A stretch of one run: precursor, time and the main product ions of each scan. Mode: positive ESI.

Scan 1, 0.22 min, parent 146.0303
peakList = [(84.082,999),(84.960,98),(120.955,66),(120.975,45),(130.950,59),(138.964,153)]

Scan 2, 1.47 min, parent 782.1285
peakList = [(144.081,999),(145.084,132),(161.107,208),(622.029,201)]

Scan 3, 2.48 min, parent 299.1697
peakList = [(87.047,31),(101.060,34),(107.090,29),(110.095,39),(112.077,40),(123.044,42),(135.045,30),(136.077,57),(152.107,34),(153.102,80),(154.096,84),(158.121,33),(164.081,70),(165.060,33),(171.110,71),(180.063,55),(198.107,28),(199.119,52),(206.081,34),(209.118,38),(211.105,39),(213.132,60),(253.156,37),(255.167,44),(281.163,101),(297.140,36),(297.182,46),(299.171,999)]

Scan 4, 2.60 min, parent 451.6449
peakList = [(97.029,142),(130.049,52),(177.077,56),(204.088,999),(205.088,117),(210.016,43)]

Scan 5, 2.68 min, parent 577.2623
peakList = [(173.094,25),(195.065,29),(211.068,27),(219.070,45),(232.100,26),(252.118,30),(262.165,27),(322.096,27),(355.035,33),(363.151,27),(400.058,31),(445.218,290),(446.221,61),(575.171,38),(577.263,999)]

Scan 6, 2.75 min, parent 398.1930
peakList = [(110.068,52),(130.086,42),(141.066,45),(161.095,50),(209.012,59),(211.074,41),(217.096,45),(227.020,43),(255.136,44),(307.154,45),(316.165,207),(317.154,63),(318.116,41),(334.177,272),(337.176,43),(352.186,999),(353.189,184),(354.192,75),(380.179,97),(398.195,403)]

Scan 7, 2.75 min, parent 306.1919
peakList = [(119.085,44),(123.082,57),(126.039,57),(130.066,59),(136.073,48),(139.021,401),(140.023,52),(146.029,54),(146.060,158),(150.010,61),(159.091,195),(161.062,43),(163.113,51),(165.037,999),(166.038,79),(170.059,52),(174.127,47),(188.071,241),(206.062,181),(210.148,251),(211.042,57),(228.159,340),(229.164,61),(246.171,190),(252.068,83),(252.157,107),(262.140,42),(306.190,88)]

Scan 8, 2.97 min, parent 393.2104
peakList = [(81.046,44),(84.082,43),(97.066,39),(109.028,37),(121.075,35),(123.116,36),(127.051,88),(131.049,35),(136.070,39),(138.092,37),(146.063,52),(149.072,34),(150.057,36),(182.083,36),(208.129,47),(209.074,38),(213.102,37),(217.048,39),(219.113,44),(225.091,38),(239.070,37),(243.087,36),(249.122,43),(279.076,39),(300.144,36),(335.137,36),(391.207,64),(393.211,999)]

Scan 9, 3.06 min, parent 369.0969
peakList = [(101.060,359),(120.080,391),(123.045,282),(127.049,269),(146.061,251),(147.048,319),(163.113,258),(166.087,385),(192.137,490),(194.082,284),(199.074,332),(205.047,514),(210.147,385),(221.099,380),(234.150,356),(240.081,328),(252.159,999),(270.170,527),(277.157,450),(293.134,308),(305.148,293),(323.164,999),(324.164,317),(325.181,459),(352.198,297),(353.209,282),(367.182,304),(369.095,958)]

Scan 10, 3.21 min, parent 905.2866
peakList = [(152.054,12),(182.046,14),(327.094,16),(579.645,12),(663.224,12),(704.233,14),(902.464,14),(903.262,37),(905.285,999)]

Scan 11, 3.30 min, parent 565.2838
peakList = [(86.098,53),(131.053,50),(136.077,55),(153.016,91),(164.069,100),(166.047,51),(176.037,63),(178.050,125),(182.081,133),(209.152,46),(237.100,46),(248.097,58),(253.100,50),(265.145,59),(286.156,54),(319.126,50),(321.129,119),(321.170,86),(323.148,223),(324.148,65),(325.163,76),(337.081,72),(355.093,92),(365.074,67),(383.085,71),(470.130,49),(563.239,54),(565.283,999)]

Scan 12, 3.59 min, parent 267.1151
peakList = [(107.050,274),(117.071,61),(119.050,88),(133.100,45),(145.064,139),(178.082,46),(190.082,49),(191.086,144),(202.079,50),(206.072,48),(207.081,67),(209.049,63),(209.096,104),(210.067,67),(218.073,75),(219.081,260),(220.084,77),(221.095,66),(227.060,65),(229.072,50),(231.081,74),(235.074,45),(237.092,98),(245.074,85),(247.076,999),(248.078,161),(265.087,154),(267.118,80)]

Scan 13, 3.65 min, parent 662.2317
peakList = [(225.092,60),(249.091,999),(250.095,185),(295.097,225),(296.100,42),(313.108,68)]

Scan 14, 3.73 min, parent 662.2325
peakList = [(249.091,119),(267.102,191),(295.097,999),(296.100,190),(313.107,120)]

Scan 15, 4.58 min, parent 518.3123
peakList = [(128.076,31),(144.082,71),(145.103,44),(159.118,39),(167.067,32),(175.148,33),(181.086,33),(184.103,33),(208.132,38),(209.118,37),(210.121,31),(213.093,31),(259.136,39),(267.112,33),(382.238,89),(400.250,157),(401.253,35),(404.292,38),(412.170,31),(418.261,39),(461.265,32),(500.265,47),(502.297,40),(503.323,38),(515.256,44),(515.304,40),(516.298,70),(518.312,999)]

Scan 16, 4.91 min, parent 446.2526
peakList = [(107.086,53),(109.065,46),(119.089,40),(121.100,59),(125.092,40),(129.072,34),(131.086,52),(133.099,48),(136.061,45),(143.085,37),(144.081,38),(144.101,38),(145.101,55),(177.090,35),(213.167,34),(223.126,37),(250.178,42),(255.175,35),(275.204,36),(362.154,46),(373.188,34),(385.199,49),(390.144,56),(428.240,48),(429.300,38),(444.204,34),(444.234,38),(446.252,999)]

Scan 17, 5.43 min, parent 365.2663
peakList = [(95.086,60),(105.068,54),(107.085,50),(121.103,57),(123.081,54),(130.067,47),(133.102,69),(135.080,104),(135.116,61),(137.096,61),(157.016,59),(163.114,46),(179.067,57),(233.076,53),(237.109,68),(247.102,53),(275.202,61),(276.203,57),(307.153,51),(363.213,143),(363.255,88),(365.266,999)]

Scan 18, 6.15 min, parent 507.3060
peakList = [(107.047,60),(145.103,73),(149.096,73),(152.031,90),(190.094,60),(197.131,54),(209.056,114),(210.969,67),(215.183,63),(217.130,55),(227.063,220),(229.026,58),(237.105,54),(245.055,55),(248.130,62),(302.246,141),(304.259,55),(315.167,73),(363.207,55),(388.274,59),(404.273,57),(432.273,105),(450.290,82),(505.300,87),(507.305,999)]

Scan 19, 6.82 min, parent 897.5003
peakList = [(181.084,71),(281.138,52),(895.560,61),(897.499,999)]

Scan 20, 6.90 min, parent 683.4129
peakList = [(123.044,41),(209.080,34),(223.129,40),(237.113,34),(295.148,36),(311.150,35),(351.178,34),(383.209,38),(399.206,35),(411.210,47),(681.395,49),(681.465,75),(683.408,999)]

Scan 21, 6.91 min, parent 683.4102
peakList = [(81.069,32),(97.066,39),(123.045,68),(133.085,37),(155.100,36),(197.077,66),(209.077,67),(237.112,37),(367.203,47),(381.182,42),(407.227,37),(411.219,47),(427.310,32),(680.406,34),(681.338,35),(681.403,50),(681.467,66),(683.408,999)]

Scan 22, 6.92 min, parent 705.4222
peakList = [(89.064,38),(91.055,37),(137.056,41),(165.051,37),(191.142,39),(223.091,40),(260.222,40),(319.194,41),(353.156,39),(369.193,41),(644.009,41),(702.427,51),(703.401,53),(703.442,51),(705.421,999)]

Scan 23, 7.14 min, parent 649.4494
peakList = [(123.043,117),(123.078,52),(179.110,57),(193.086,59),(195.101,81),(209.081,90),(223.089,57),(329.157,77),(345.237,68),(649.448,999)]

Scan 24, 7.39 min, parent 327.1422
peakList = [(121.063,92),(123.077,62),(139.075,61),(183.061,85),(184.204,62),(186.223,999),(187.222,89)]

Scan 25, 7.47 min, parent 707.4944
peakList = [(123.040,103),(137.056,55),(705.350,50),(705.515,57),(707.492,999)]

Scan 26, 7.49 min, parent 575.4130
peakList = [(132.988,27),(137.059,23),(193.059,20),(195.099,22),(203.034,18),(221.111,20),(235.130,22),(239.088,27),(295.152,25),(311.146,23),(573.402,27),(575.416,999)]

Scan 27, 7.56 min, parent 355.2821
peakList = [(101.041,45),(123.080,132),(177.087,46),(181.086,46),(295.154,49),(355.284,999)]

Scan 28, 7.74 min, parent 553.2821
peakList = [(123.042,103),(195.097,63),(211.095,54),(251.091,64),(323.149,68),(419.174,55),(463.249,95),(477.233,57),(494.267,79),(522.256,162),(523.251,79),(534.272,52),(535.267,164),(536.286,53),(550.257,250),(551.266,892),(551.356,85),(553.281,999)]

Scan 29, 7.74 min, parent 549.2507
peakList = [(121.102,45),(137.058,51),(179.070,36),(189.051,45),(237.111,47),(291.120,42),(461.198,36),(477.216,36),(478.237,64),(493.256,92),(494.260,48),(521.258,298),(522.261,129),(523.272,49),(533.260,80),(535.262,46),(547.350,69),(549.251,999)]

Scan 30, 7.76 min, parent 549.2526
peakList = [(151.149,70),(163.073,95),(179.101,67),(421.243,95),(450.233,74),(493.260,115),(521.255,319),(522.210,68),(522.255,183),(523.266,243),(531.243,73),(533.253,76),(547.346,102),(547.384,120),(549.251,999)]

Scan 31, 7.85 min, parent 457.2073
peakList = [(105.072,153),(123.042,491),(123.080,162),(137.059,232),(139.073,147),(179.068,191),(181.082,255),(195.097,176),(197.076,266),(235.133,178),(255.121,164),(313.201,397),(331.214,999)]

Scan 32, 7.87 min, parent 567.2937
peakList = [(111.079,16),(123.041,15),(133.082,16),(223.092,19),(237.107,15),(311.143,19),(329.158,18),(367.173,22),(449.233,51),(450.241,33),(467.274,24),(479.244,25),(493.262,16),(494.272,16),(520.252,33),(522.261,175),(523.265,68),(524.284,21),(535.274,36),(536.280,25),(539.306,72),(565.281,122),(565.393,25),(567.295,999)]

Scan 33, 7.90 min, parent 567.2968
peakList = [(123.041,16),(193.085,14),(209.079,16),(237.109,15),(251.127,30),(267.122,19),(321.165,14),(421.213,20),(435.220,16),(449.232,41),(450.238,15),(479.244,33),(507.247,17),(520.248,18),(522.260,204),(523.265,86),(524.281,17),(533.259,23),(535.268,67),(536.281,35),(539.299,49),(540.299,21),(565.284,163),(567.297,999)]

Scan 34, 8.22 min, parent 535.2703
peakList = [(80.949,40),(123.042,57),(137.059,36),(179.070,41),(211.096,40),(215.058,36),(221.116,34),(407.197,39),(463.273,37),(475.254,36),(476.255,47),(507.281,55),(533.365,37),(535.269,999)]

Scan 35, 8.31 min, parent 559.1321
peakList = [(123.042,85),(179.105,79),(181.083,92),(195.099,117),(207.148,56),(225.060,78),(235.125,43),(237.112,61),(253.139,50),(283.111,60),(297.130,51),(311.140,52),(357.069,54),(559.131,999)]

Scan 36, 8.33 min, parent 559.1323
peakList = [(99.044,42),(123.042,52),(139.074,51),(163.076,37),(183.062,33),(195.100,42),(197.079,49),(205.086,34),(207.098,47),(209.079,91),(211.092,55),(223.061,54),(237.109,39),(253.111,55),(265.142,38),(301.059,39),(311.147,48),(356.079,47),(357.067,50),(557.317,38),(559.130,999)]

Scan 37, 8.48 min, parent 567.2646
peakList = [(101.060,55),(123.079,73),(124.049,50),(177.089,64),(179.073,61),(181.084,66),(193.085,114),(209.078,157),(223.097,101),(223.133,55),(237.104,82),(251.122,53),(279.121,53),(293.169,56),(307.148,72),(323.152,53),(347.223,73),(477.252,57),(494.225,109),(495.281,75),(503.252,89),(505.260,230),(506.268,160),(521.256,109),(523.273,203),(539.279,77),(565.249,209),(567.262,999)]

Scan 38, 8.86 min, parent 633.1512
peakList = [(123.041,67),(137.054,47),(139.077,44),(177.086,58),(179.067,67),(181.091,70),(184.893,54),(197.078,61),(205.086,42),(211.093,45),(239.125,52),(253.139,59),(269.138,54),(323.149,53),(325.165,46),(329.159,59),(335.182,48),(341.152,46),(357.069,39),(631.319,53),(631.467,46),(633.150,999)]

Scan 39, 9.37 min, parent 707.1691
peakList = [(123.042,44),(124.045,27),(137.059,51),(164.081,31),(193.084,42),(209.078,29),(223.061,27),(237.109,53),(239.083,23),(253.137,25),(267.123,31),(271.116,26),(279.128,28),(283.106,24),(299.059,37),(311.149,29),(329.153,27),(333.170,29),(337.166,37),(355.066,31),(357.070,41),(358.060,33),(377.160,31),(393.189,34),(403.193,31),(705.383,53),(705.526,24),(707.169,999)]

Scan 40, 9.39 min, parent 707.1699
peakList = [(123.042,50),(137.057,23),(163.070,14),(181.083,34),(191.026,15),(193.082,21),(195.098,19),(197.078,19),(224.068,18),(225.065,17),(242.851,19),(268.123,15),(279.160,17),(295.153,40),(299.066,17),(301.057,17),(343.012,16),(351.179,19),(355.070,23),(356.071,17),(357.064,41),(365.159,15),(367.171,17),(431.084,15),(705.378,31),(705.441,29),(705.553,15),(707.169,999)]

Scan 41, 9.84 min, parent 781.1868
peakList = [(123.043,16),(137.053,20),(181.081,17),(193.083,24),(197.079,44),(209.078,21),(223.065,27),(226.952,17),(237.111,36),(255.122,20),(284.046,17),(286.009,18),(295.149,29),(299.060,26),(300.066,22),(351.180,25),(355.068,33),(356.070,20),(357.069,30),(359.040,16),(361.024,17),(365.192,28),(381.181,24),(431.085,15),(439.233,16),(778.953,18),(779.515,28),(781.185,999)]

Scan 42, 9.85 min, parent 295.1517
peakList = [(123.041,210),(133.101,58),(137.057,77),(179.067,792),(180.070,72),(181.079,55),(183.063,56),(195.097,206),(205.083,45),(207.096,96),(209.078,48),(221.116,50),(223.094,43),(235.092,284),(235.127,70),(237.110,999),(238.112,81),(293.135,122),(293.175,83),(295.153,169)]

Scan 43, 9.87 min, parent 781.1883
peakList = [(123.039,40),(184.886,42),(195.102,72),(209.075,80),(211.094,40),(216.929,55),(237.107,62),(269.135,53),(271.117,65),(293.170,41),(295.152,84),(309.130,49),(327.180,56),(329.159,60),(337.158,46),(351.173,47),(355.071,60),(356.063,43),(357.064,74),(357.151,43),(381.188,39),(403.191,43),(409.221,39),(425.210,42),(439.229,55),(523.250,45),(777.561,49),(781.188,999)]

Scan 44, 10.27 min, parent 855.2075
peakList = [(123.040,59),(132.985,40),(137.054,41),(195.099,39),(197.078,41),(223.061,39),(231.057,43),(237.111,55),(253.105,63),(286.007,49),(295.153,73),(299.070,61),(309.173,50),(327.143,38),(329.150,40),(351.175,43),(355.068,109),(356.068,82),(358.068,56),(361.025,46),(369.191,38),(373.090,40),(374.101,37),(381.206,43),(423.232,40),(853.465,108),(853.592,93),(855.208,999)]

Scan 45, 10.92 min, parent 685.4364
peakList = [(123.042,15),(137.057,27),(179.067,8),(181.084,12),(193.084,18),(195.100,14),(197.078,21),(205.046,8),(209.077,14),(216.923,10),(221.118,8),(226.953,20),(237.109,21),(253.106,8),(255.119,10),(267.122,12),(293.134,10),(295.151,13),(311.145,13),(325.162,17),(327.145,8),(329.157,19),(337.160,11),(365.194,10),(381.188,10),(385.188,15),(683.427,10),(685.435,999)]

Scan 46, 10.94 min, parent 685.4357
peakList = [(123.042,22),(132.988,8),(137.056,17),(158.964,10),(179.067,11),(181.082,21),(183.062,9),(195.100,9),(197.074,7),(209.078,13),(216.921,9),(223.100,10),(226.951,11),(237.110,18),(253.107,7),(255.121,8),(295.153,13),(311.146,9),(323.148,13),(329.156,10),(341.156,10),(369.192,8),(383.167,8),(383.207,10),(385.186,8),(397.184,8),(683.428,10),(685.437,999)]

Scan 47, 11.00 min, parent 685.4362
peakList = [(123.041,7),(195.101,6),(209.078,6),(237.109,6),(255.120,5),(295.147,6),(685.437,999)]

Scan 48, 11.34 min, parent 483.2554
peakList = [(121.062,185),(123.041,416),(137.057,277),(177.091,163),(179.068,272),(181.083,414),(193.084,225),(195.099,398),(197.080,198),(209.079,396),(209.115,140),(211.093,178),(221.118,132),(223.095,274),(235.133,245),(237.109,999),(238.112,145),(251.125,141),(255.117,249),(293.139,252),(295.152,528),(309.171,179),(311.146,136),(351.177,228),(353.197,169),(481.240,325),(481.275,400),(483.257,330)]

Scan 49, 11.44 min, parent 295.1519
peakList = [(90.977,427),(123.040,127),(137.058,81),(158.193,57),(158.966,100),(179.068,948),(180.070,106),(186.219,41),(195.099,207),(235.096,249),(235.128,69),(237.109,999),(238.115,102),(293.134,133),(295.148,236)]

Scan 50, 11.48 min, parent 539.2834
peakList = [(123.042,494),(137.058,161),(158.964,136),(177.089,226),(179.068,243),(181.083,406),(193.085,219),(195.098,352),(197.079,194),(200.954,145),(211.095,154),(223.094,230),(235.130,217),(237.110,688),(251.123,192),(255.117,206),(267.118,162),(277.142,154),(281.294,154),(282.280,999),(283.284,203),(293.137,281),(295.150,445),(311.147,133),(337.154,152),(351.176,135),(537.258,239),(539.289,218)]

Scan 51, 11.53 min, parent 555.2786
peakList = [(123.042,999),(132.986,239),(137.057,275),(158.964,536),(179.070,262),(181.084,659),(193.083,642),(195.099,748),(197.079,591),(209.078,315),(211.098,294),(216.922,233),(221.119,248),(226.951,542),(235.129,411),(237.109,907),(251.124,249),(253.110,354),(253.139,296),(267.122,286),(293.132,256),(295.150,877),(309.129,235),(309.169,235),(311.145,724),(323.147,372),(351.179,372),(553.286,520)]

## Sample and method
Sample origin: Rhinoceros unicornis
Instrument: maXis
Study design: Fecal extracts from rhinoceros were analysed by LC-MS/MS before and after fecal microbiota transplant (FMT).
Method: maXis C18 UHPLC positive
Extract: methanol
Material: feces
Dataset: SD Zoo - Rhino FMT - Maxis
Accession: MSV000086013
